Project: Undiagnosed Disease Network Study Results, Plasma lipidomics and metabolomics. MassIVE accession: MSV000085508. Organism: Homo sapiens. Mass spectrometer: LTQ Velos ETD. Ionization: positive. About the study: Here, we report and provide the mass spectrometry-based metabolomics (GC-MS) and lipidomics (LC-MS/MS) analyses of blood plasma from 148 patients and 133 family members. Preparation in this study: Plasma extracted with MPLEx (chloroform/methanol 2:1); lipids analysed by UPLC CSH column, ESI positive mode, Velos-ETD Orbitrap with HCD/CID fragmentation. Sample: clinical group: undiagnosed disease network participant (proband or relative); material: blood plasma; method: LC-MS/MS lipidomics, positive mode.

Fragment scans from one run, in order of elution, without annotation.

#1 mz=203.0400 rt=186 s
102.0994 8
107.0991 9
116.0493 9
119.1115 10
121.0238 11
123.1123 7
129.0862 13
131.0901 10
133.1060 11
143.0138 6
145.0124 11
147.1854 10
157.0003 100
160.9586 17
165.0137 17
166.1947 64
167.1351 28
175.2157 10
185.0694 26
200.0674 16

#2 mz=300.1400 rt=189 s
164.9139 6
168.0536 5
216.1418 4
240.0882 12
241.0786 8
255.1116 5
282.0943 38
283.1424 100

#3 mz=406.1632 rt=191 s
163.9817 6
181.9751 4
192.0507 6
209.9669 100
211.0115 11
284.9774 5
289.2883 4
320.9709 6
346.2133 9
348.1476 6
370.2417 4
371.1592 5
387.2206 20
388.1541 41
389.0998 22

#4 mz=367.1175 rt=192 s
121.0734 4
122.0814 7
165.0633 33
201.0463 100
367.1175 42

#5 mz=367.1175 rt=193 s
101.0907 7
109.1267 9
117.0207 47
121.1070 9
123.0609 5
164.9792 100
175.0628 80
193.1125 10
201.0454 30
205.0040 5
207.2434 5
233.1004 73
236.1840 5
237.1532 12
251.1027 26
265.2691 6
279.2116 5
281.2788 6
291.1957 15
293.3476 5
307.2438 18
309.2527 40
321.2270 13
331.3011 23
335.1998 6
349.2091 95
350.2224 12
352.7261 4

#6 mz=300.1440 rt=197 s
98.0894 6
226.2273 5
240.1058 11
241.1103 13
282.1394 42
283.0359 100

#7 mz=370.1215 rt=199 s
135.0577 5
147.1555 5
155.9282 9
157.0705 5
161.1324 7
189.1574 6
203.1302 4
229.2136 6
233.2642 4
243.2406 10
247.1707 6
259.3275 5
287.2705 5
289.2453 10
294.1843 15
295.2306 5
306.8656 5
322.1546 100
323.1944 12
338.1073 38
339.1259 5
352.2234 13
353.2286 6
370.1216 34

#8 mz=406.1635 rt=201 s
97.1031 13
99.0777 11
109.0512 8
163.9087 7
192.2472 8
210.0511 86
214.0426 8
237.1418 12
277.1526 81
278.2409 15
279.1613 7
284.9700 14
309.7889 10
320.9821 16
324.2574 11
334.2186 11
346.2177 30
347.2241 10
361.2486 12
362.1060 9
364.0018 10
365.2709 15
368.2137 7
371.0720 18
374.1327 10
387.4761 55
388.3813 100
389.1173 41

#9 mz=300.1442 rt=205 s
86.0607 58
112.0635 9
115.1284 5
123.0223 18
168.1069 9
254.1772 12
255.2222 6
264.1506 4
268.1296 6
272.8448 4
282.1891 54
283.1962 100

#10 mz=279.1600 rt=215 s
149.0232 100
260.8610 5

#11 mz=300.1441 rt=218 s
114.0595 5
151.0870 4
169.1457 7
181.0907 6
200.2078 6
213.2571 5
223.8115 4
230.2091 6
240.1245 6
241.1652 10
242.9413 7
254.0645 5
256.3154 8
264.1791 8
265.1372 14
272.3125 9
283.1628 100

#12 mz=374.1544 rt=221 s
148.0782 5
176.0617 57
177.0457 11
374.1591 100

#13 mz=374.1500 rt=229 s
148.0504 2
176.0816 47
177.0854 7
374.1553 100

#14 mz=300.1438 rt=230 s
202.1208 5
223.1117 5
226.1841 4
240.1813 6
254.0518 6
256.0924 4
282.2033 16
283.1822 100
284.0378 4

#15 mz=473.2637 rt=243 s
213.1911 11
243.2147 10
255.2286 9
281.1656 17
285.0029 9
317.2408 12
335.1385 17
343.2395 17
351.9435 10
353.2751 10
371.2181 45
371.9775 11
375.6523 12
386.3256 13
410.3151 10
413.4300 18
415.2898 23
417.2834 57
419.4850 9
429.3094 18
431.8684 34
437.2750 53
438.3064 9
439.2689 31
441.2419 16
455.3918 100
456.2455 14
464.0677 9

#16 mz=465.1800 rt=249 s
387.1121 40
408.2519 8
409.0620 100
433.0837 61

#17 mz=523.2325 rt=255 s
425.1401 12
463.0790 47
465.0331 100
477.2343 5
505.4658 11
506.3793 5

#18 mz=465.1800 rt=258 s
387.1135 35
408.0829 10
409.0544 100
433.0600 55

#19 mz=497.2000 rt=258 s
127.0153 7
179.0467 6
181.0260 18
182.0289 7
183.0303 6
189.0308 6
195.0416 42
196.0449 20
197.0460 21
209.0580 5
245.0936 19
283.1092 6
284.1118 5
285.1155 6
301.1557 6
313.1200 13
314.1232 18
315.1251 22
369.1822 19
370.1854 26
371.1880 55
385.0703 6
401.2087 7
439.1272 6
440.1312 46
441.1329 100
497.1964 94

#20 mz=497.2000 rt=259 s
196.9942 5
370.1049 12
401.1284 18
419.1087 39
439.0661 24
440.0540 100
440.9957 36
447.0522 10
465.0645 21
479.0869 11

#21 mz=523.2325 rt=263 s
463.1022 45
465.2108 100
485.1711 4
491.3011 5
504.8564 13

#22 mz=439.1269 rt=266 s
194.9731 64
283.0299 8
313.0935 100
383.0019 32

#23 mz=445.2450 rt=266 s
158.9759 6
273.7247 7
295.1242 6
306.6850 5
315.1201 8
325.2934 5
333.2717 13
341.2568 5
343.1815 10
355.0058 5
358.9812 8
374.9830 4
385.2162 13
387.2261 12
399.3405 7
409.1870 25
411.1165 9
413.1718 10
417.1613 12
427.2666 78
428.3338 26
429.0155 100
436.7664 14

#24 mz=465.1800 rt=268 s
331.0706 5
387.1381 67
408.1118 17
409.0628 96
433.0916 100

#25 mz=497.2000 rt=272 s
127.0155 9
165.0313 6
179.0466 5
181.0260 20
182.0293 7
183.0301 5
195.0417 49
196.0450 24
197.0462 20
283.1091 6
284.1127 7
285.1147 7
313.1200 16
314.1235 23
315.1255 21
369.1822 17
370.1855 38
371.1882 56
385.0719 5
439.1280 9
440.1316 61
441.1333 100
497.1966 86

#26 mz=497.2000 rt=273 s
370.1747 12
371.1704 7
439.2051 22
440.1492 100
441.0905 81

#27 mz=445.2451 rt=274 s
102.0380 9
110.0154 6
123.0920 8
137.1650 4
178.9587 6
251.2681 5
253.1129 4
286.0107 6
293.1982 23
298.0890 5
313.1918 8
329.2722 10
343.1825 10
357.1755 5
371.3483 35
385.2582 47
386.9874 7
403.9991 11
409.2772 21
427.4239 81
429.1306 100
436.7775 22

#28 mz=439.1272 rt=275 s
165.0669 5
195.0284 100
283.2232 5
313.1671 81
383.0824 41

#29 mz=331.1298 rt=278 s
83.0168 11
100.9687 4
174.9731 67
181.0342 8
200.9975 81
227.1196 10
231.0355 38
275.0329 100
313.2265 4

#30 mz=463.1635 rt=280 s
274.9984 15
351.0126 8
407.0474 100
445.2299 4

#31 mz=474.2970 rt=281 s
217.2527 5
345.1998 8
354.2101 8
355.4013 5
358.4066 6
372.2856 8
376.0594 6
376.9899 13
387.2278 100
388.1789 7
389.1777 5
397.3034 5
401.3443 4
413.4865 11
415.1641 5
416.0181 6
427.3398 5
430.4692 7
431.7967 14
433.1013 6
437.3285 7
438.3349 18
439.3561 9
442.3989 6
455.3524 9
456.2845 44
457.1759 29
465.9644 8

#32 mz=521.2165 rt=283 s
207.2079 6
264.1385 21
265.0265 4
279.2093 13
280.7466 4
329.2682 6
347.3372 63
365.3536 4
371.3037 5
391.1882 6
401.2422 4
457.3800 6
460.3752 7
461.2685 8
463.1675 6
467.3185 6
485.2484 18
489.4955 4
502.4017 87
503.3175 100
504.2490 25
512.8118 15

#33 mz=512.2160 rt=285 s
413.6651 6
449.0508 5
452.0356 8
455.6859 15
480.2664 6
493.3536 5
494.2237 29
495.1832 100
503.2604 8

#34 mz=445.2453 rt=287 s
181.1281 5
210.9839 5
257.2760 5
297.2614 6
315.7303 5
317.1290 4
333.0742 5
341.0420 5
343.0985 14
344.1742 5
347.1452 7
357.1527 6
359.8322 5
363.2936 7
366.1200 5
371.2511 5
381.2237 6
381.8750 5
384.9444 22
385.7688 9
387.0790 7
399.2570 7
401.2742 9
409.2168 24
427.1928 66
428.1418 24
429.0200 100
437.3221 4

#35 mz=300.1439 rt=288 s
89.9987 15
92.9502 10
95.0495 5
112.0847 4
129.0952 7
168.0794 18
212.1130 8
219.1941 4
225.2679 13
228.0276 5
242.2233 5
243.1917 4
254.2139 11
257.1320 7
257.9898 13
264.2943 10
265.0196 8
269.9267 4
272.3194 5
281.0281 5
282.1004 49
283.1816 100
285.1010 8

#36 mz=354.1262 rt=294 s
103.0925 36
175.1564 17
183.0956 8
193.1479 7
196.1972 12
206.1772 7
209.9800 23
222.1779 10
226.2232 5
240.1406 5
242.2660 6
257.0612 20
266.9005 10
276.2763 6
294.3601 24
295.1936 10
296.2537 16
298.0599 5
309.3849 24
310.2009 6
312.2206 6
313.2339 10
318.1954 7
322.2972 17
326.2499 12
336.1396 100
337.2898 37
339.2939 12

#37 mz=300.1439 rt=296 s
90.0033 6
142.0022 5
164.9336 15
168.1677 8
191.1340 6
216.0090 6
222.1649 6
223.0222 5
237.0463 5
239.2204 10
240.1811 5
241.0165 8
244.1948 7
254.1832 10
256.1538 7
258.0399 4
278.0034 5
283.1782 100
284.1762 6

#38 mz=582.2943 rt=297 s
132.1645 23
166.8663 25
217.1024 25
222.0142 100
336.2941 31
467.9594 25
480.7243 32
495.1885 86
495.4797 26
545.4768 26
550.1620 24

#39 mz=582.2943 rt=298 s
221.9380 6
297.1681 4
321.1642 4
445.9772 4
481.2408 4
484.0841 5
485.0443 23
493.2659 4
495.2444 100
522.0480 8
540.7440 6
559.6962 6
563.3406 4
564.4481 26
565.2417 7
573.4305 5

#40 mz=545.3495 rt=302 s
163.1173 8
228.1703 6
266.9750 8
283.1712 6
301.1172 6
313.1900 6
329.1166 6
355.1993 10
371.2650 10
385.2133 6
403.2833 6
415.2316 9
423.3192 12
430.4147 8
440.2811 9
447.0673 21
457.3666 8
485.1392 33
486.2694 7
487.1861 21
507.0970 6
508.9774 12
510.0363 12
513.4013 13
516.2090 8
527.2368 100
528.2960 27
536.9324 8

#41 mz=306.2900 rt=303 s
113.0410 7
115.0316 6
123.0326 9
125.1012 24
150.9947 6
166.0084 6
169.0634 22
185.0699 20
201.9440 5
207.1034 13
208.0977 11
209.2447 6
220.2070 5
221.2565 20
224.8547 10
229.8879 7
241.9751 8
243.9849 6
246.0714 14
247.0815 9
260.0029 7
263.0826 12
264.2240 8
265.1797 6
278.1692 28
283.0595 7
288.2503 100
289.1101 51

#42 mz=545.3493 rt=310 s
215.0552 7
235.1880 10
244.9439 13
263.2409 10
283.2519 9
284.8005 11
347.0214 12
355.3354 11
386.0872 8
408.8728 9
415.2197 7
419.0872 15
423.2899 16
442.8375 7
446.8122 27
459.2158 19
460.7067 11
469.3441 11
482.4322 14
485.0655 43
486.2695 12
487.0743 15
502.7355 9
509.3100 16
510.2975 17
513.2372 17
527.1482 100
528.4030 36

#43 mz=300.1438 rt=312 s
90.0883 3
122.9379 6
138.1777 5
178.8073 3
199.2024 9
201.9893 4
208.9423 8
221.1850 3
224.9091 4
226.2201 3
237.1021 4
241.1316 8
244.2289 4
256.2514 13
257.2427 5
263.8099 11
265.2273 4
271.0884 4
272.1888 5
282.2163 32
283.1605 58
284.0980 8
300.1394 100

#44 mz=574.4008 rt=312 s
102.0678 8
107.0248 8
107.9983 8
149.9308 8
157.9350 9
184.0732 100
235.0413 7
265.3210 7
403.0672 10
413.7743 17
475.7508 9
493.7403 26
533.0596 11

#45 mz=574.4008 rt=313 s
183.9986 13
277.2069 8
279.1806 8
357.2050 9
385.1425 15
399.4221 8
460.3017 9
477.0044 7
487.3565 8
489.2192 15
490.2798 7
502.1786 9
511.3060 10
514.2094 20
515.1611 8
516.3829 10
517.1646 10
529.8221 7
533.0646 8
538.4302 13
539.3585 17
542.3216 7
543.2261 7
546.7180 12
555.4918 23
556.3809 100
557.2782 44
565.5715 16

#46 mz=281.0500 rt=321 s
110.9799 7
123.1391 8
124.8555 5
127.1657 5
139.0725 5
146.9758 4
149.1800 6
150.0033 5
151.0464 11
165.1239 6
179.0653 9
205.1068 9
206.0291 13
207.0335 40
209.0698 4
221.0874 6
235.1894 10
245.2473 33
253.0672 4
263.1480 100
264.2114 5

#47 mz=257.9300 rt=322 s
80.9256 9
88.9448 7
128.0372 7
132.9151 9
136.0630 9
141.1129 16
153.9460 8
167.8818 6
172.8717 7
183.1756 6
183.9787 7
186.0300 6
196.2452 6
197.9597 19
199.0805 13
201.0374 9
202.1786 11
204.2214 7
213.1665 15
215.0346 15
216.1076 7
217.0076 20
222.1895 12
223.1851 15
226.2490 12
239.0927 35
240.1559 53
241.1430 100

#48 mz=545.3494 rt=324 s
160.0628 14
177.1720 9
184.0245 13
197.0785 9
214.8647 14
221.1049 12
245.0424 30
301.1472 16
326.2116 10
355.3199 9
357.1634 9
415.2168 10
419.2065 46
421.1847 15
429.8552 9
431.3539 13
460.2224 12
466.3344 19
471.3097 18
485.0552 69
486.3749 11
507.3479 23
508.4059 31
509.4191 28
510.2831 14
527.4397 100
528.3018 17
539.4423 27

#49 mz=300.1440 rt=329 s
106.0430 10
137.1031 5
159.0970 4
185.8863 5
210.1299 17
214.9294 5
226.2291 6
229.2523 7
235.2614 5
237.2225 8
238.1393 9
240.0141 8
257.2086 7
258.1638 14
282.1414 56
283.1427 100

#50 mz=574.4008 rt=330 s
184.0849 11
277.2033 8
300.9985 8
321.8038 10
327.1817 9
363.3274 8
369.2612 9
385.4106 11
387.1840 12
475.9337 19
477.1748 10
487.5028 9
488.7400 20
489.9320 16
513.4502 16
514.3867 20
515.2856 24
516.2281 10
520.2714 9
536.3335 8
538.4218 17
540.4083 8
542.3282 22
546.6584 8
555.5096 61
556.3657 93
557.3643 100
565.4355 18

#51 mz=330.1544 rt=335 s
124.0875 4
145.1598 11
169.1110 5
184.1635 9
185.9827 19
187.1361 7
207.1265 100
254.8523 8
258.2197 4
268.2271 53
269.2932 29
270.2758 10
272.3378 21
284.2585 5
295.2845 8
297.0297 4
312.1947 14
313.1232 17
